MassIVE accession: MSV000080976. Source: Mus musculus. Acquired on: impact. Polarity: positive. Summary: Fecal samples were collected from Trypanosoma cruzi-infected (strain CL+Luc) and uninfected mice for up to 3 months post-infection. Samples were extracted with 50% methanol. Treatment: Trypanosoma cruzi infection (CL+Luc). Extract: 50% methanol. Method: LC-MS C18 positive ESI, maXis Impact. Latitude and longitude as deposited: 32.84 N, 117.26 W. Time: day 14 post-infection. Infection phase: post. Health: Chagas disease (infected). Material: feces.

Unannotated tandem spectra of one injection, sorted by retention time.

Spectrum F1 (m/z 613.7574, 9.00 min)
611.892=70
611.390=100
610.720=10
599.873=8
588.377=8
563.380=14
505.333=20
465.266=8
447.295=18
433.272=8
418.257=11
407.227=12
389.256=27
371.244=8
371.108=10
360.029=8
359.028=8
356.073=14
355.074=29
349.189=12
331.209=13
313.204=14
285.016=13
233.178=15
197.123=8
186.129=7
175.139=14
157.129=10
133.089=10
117.097=12
99.085=13
89.066=9

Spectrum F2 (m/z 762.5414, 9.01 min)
759.521=17
759.001=33
737.504=57
679.461=43
621.420=46
563.380=36
554.873=20
554.375=22
525.863=19
525.351=30
506.347=17
505.337=52
496.834=23
496.329=25
467.815=25
467.317=40
447.294=61
438.291=44
409.269=55
390.259=17
389.252=36
380.752=27
380.255=29
351.228=19
233.180=33
215.151=18
186.128=30
175.137=73
166.134=17
157.127=63
137.112=17
117.097=100
115.080=37
108.091=19
99.086=37
87.050=22

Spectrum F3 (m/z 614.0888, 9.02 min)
612.395=42
611.889=75
611.393=100
611.065=17
610.730=15
581.356=21
563.377=29
523.304=14
505.336=39
447.295=47
445.279=15
418.252=19
390.261=17
389.253=47
371.238=14
359.033=16
356.075=15
355.074=44
331.214=23
313.201=14
299.067=18
285.015=23
233.179=23
186.129=12
175.137=26
157.128=15
133.091=19
117.096=75
99.085=15
87.049=19

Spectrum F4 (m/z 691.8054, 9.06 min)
689.447=38
689.113=24
688.781=25
688.442=34
681.432=23
679.458=25
651.430=22
621.414=22
595.363=23
563.378=37
507.318=24
506.344=25
505.340=61
477.312=21
461.304=20
447.297=68
433.275=25
419.257=25
389.245=29
359.219=19
313.203=28
239.151=28
233.177=42
186.129=21
177.116=39
175.137=87
166.095=22
157.125=41
133.090=60
117.096=100
108.093=23
99.086=26
89.065=56

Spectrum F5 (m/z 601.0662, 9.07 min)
601.068=100
599.389=7
598.901=6
598.399=6
595.359=6
563.374=8
537.323=5
512.327=5
505.339=14
454.282=4
447.297=21
425.258=5
390.258=5
389.255=12
371.243=6
331.210=5
313.200=6
255.161=4
186.129=4
175.137=6
157.129=5
133.091=9
117.097=12
115.081=5
89.067=4
87.050=4

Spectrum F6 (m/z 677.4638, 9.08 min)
674.767=29
674.714=26
674.455=92
674.205=52
673.953=39
673.772=27
667.434=23
655.389=22
651.424=27
640.407=24
622.415=31
621.420=35
579.364=26
563.378=42
505.338=51
491.317=32
481.269=28
463.288=48
447.291=36
445.277=25
396.246=27
393.212=25
389.258=30
371.240=34
233.178=67
177.115=45
175.137=72
166.096=33
157.128=42
144.084=36
133.092=54
117.096=100
99.087=36
89.066=42
87.050=41

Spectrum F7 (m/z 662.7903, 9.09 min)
660.436=26
660.103=29
659.762=53
659.709=19
659.438=24
637.414=20
623.400=25
609.390=25
579.367=20
563.381=19
537.328=24
535.345=20
505.332=23
477.308=23
475.314=21
447.297=31
435.264=23
405.249=31
403.247=30
389.251=20
361.214=23
333.188=19
285.168=19
233.181=38
177.118=69
175.135=47
157.128=31
133.091=46
117.097=100
115.080=40
108.092=22
99.086=38
89.065=42
87.050=31

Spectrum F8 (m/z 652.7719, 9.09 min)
651.069=4
650.749=6
650.435=24
650.098=46
649.762=100
649.675=3
649.429=65
649.191=8
621.391=6
564.381=4
563.360=5
505.337=6
454.176=4
447.295=8
445.284=3
421.235=3
407.198=4
389.246=4
313.192=4
233.179=7
177.120=4
175.138=12
133.091=10
117.096=11
103.045=3
99.086=10
89.066=6
87.050=4

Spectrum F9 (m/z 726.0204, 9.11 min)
723.808=18
723.474=33
723.144=47
722.801=33
722.460=12
680.462=12
679.459=27
622.426=16
621.419=32
563.374=54
561.364=12
545.375=14
506.338=18
505.334=65
488.324=12
448.295=14
447.298=70
429.280=12
390.260=12
389.253=54
331.210=21
313.204=21
291.220=13
255.160=14
233.178=53
215.149=20
186.127=40
177.117=14
175.136=69
159.140=13
157.126=29
133.091=16
117.097=100
115.080=30
99.085=20
87.049=12

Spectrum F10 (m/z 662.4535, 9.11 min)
660.105=35
659.945=26
659.764=40
659.706=25
659.441=36
659.089=27
621.426=31
611.363=26
565.372=29
505.334=70
491.307=27
447.304=36
433.272=25
419.262=38
411.259=30
405.245=27
393.215=25
389.248=47
233.180=44
175.138=93
157.126=38
144.081=38
133.091=81
117.098=100
115.083=33
99.084=31
89.063=50
87.048=33

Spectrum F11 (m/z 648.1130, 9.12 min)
645.420=32
645.092=55
644.763=32
637.409=26
611.385=20
609.383=23
593.385=20
563.379=23
535.356=20
505.333=41
477.313=22
447.294=41
439.277=28
435.261=29
410.266=25
396.255=20
389.260=41
347.212=22
333.195=19
233.175=30
197.121=28
175.137=47
157.121=20
144.081=35
133.092=30
117.096=100
115.081=30
108.092=22
99.086=26

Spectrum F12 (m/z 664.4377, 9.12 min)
664.439=100
662.732=4
661.753=5
661.431=6
621.422=8
611.368=5
607.403=5
563.374=7
549.355=7
520.333=4
519.318=4
505.335=11
491.293=4
477.308=4
462.279=4
447.292=8
429.277=4
419.264=4
404.245=5
389.250=9
313.199=4
233.180=6
186.129=4
177.115=4
175.138=6
133.091=7
117.096=11
115.080=5
99.086=4
89.064=5
